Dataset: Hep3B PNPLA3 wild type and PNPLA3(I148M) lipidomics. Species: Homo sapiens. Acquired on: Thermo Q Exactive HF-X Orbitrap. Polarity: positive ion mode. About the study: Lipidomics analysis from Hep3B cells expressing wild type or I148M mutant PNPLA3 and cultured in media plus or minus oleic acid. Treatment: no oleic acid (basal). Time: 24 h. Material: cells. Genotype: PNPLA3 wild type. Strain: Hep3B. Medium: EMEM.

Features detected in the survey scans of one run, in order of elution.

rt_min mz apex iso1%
18.85 969.7699 2.9e6 54
18.85 804.7109 2.9e6 61
18.85 963.6842 6.5e5 63
18.87 1404.9899 1.7e6 87
18.87 947.7099 1.4e6 60
18.88 1451.9946 3.8e6 94
18.90 778.6916 4.7e6 -
18.90 1473.9721 1.9e6 98
18.90 599.5032 1.0e6 44
18.90 783.6452 8.1e5 64
18.93 1431.0059 4.5e6 83
18.93 894.8083 9.5e5 -
18.93 863.6509 9.1e5 53
18.93 1413.9771 6.7e5 -
18.93 898.7573 6.6e5 74
18.94 847.6763 2.8e6 63
18.96 821.6627 4.9e6 65
18.96 837.6371 1.5e6 65
18.96 896.7109 1.2e6 46
18.97 795.6470 1.8e6 57
18.97 871.7429 1.4e6 -
18.97 868.7918 1.1e6 49
18.97 811.6211 6.3e5 42
18.97 889.6683 6.2e5 -
18.99 1495.0367 6.7e6 88
19.02 831.7269 2.0e6 -
19.02 682.6147 8.8e5 -
19.02 367.3358 8.5e5 -
19.02 800.6830 5.7e5 -
19.03 1457.0211 4.5e6 87
19.03 813.6369 4.5e6 55
19.03 848.7333 4.4e6 57
19.03 1541.3645 2.1e6 115
19.03 1546.3188 1.6e6 121
19.03 1366.9751 8.1e5 93
19.03 1479.0141 7.6e5 -
19.03 408.3680 7.4e5 -
19.03 904.8320 5.4e5 -
19.03 688.6342 5.1e5 -
19.05 822.7169 7.1e6 53
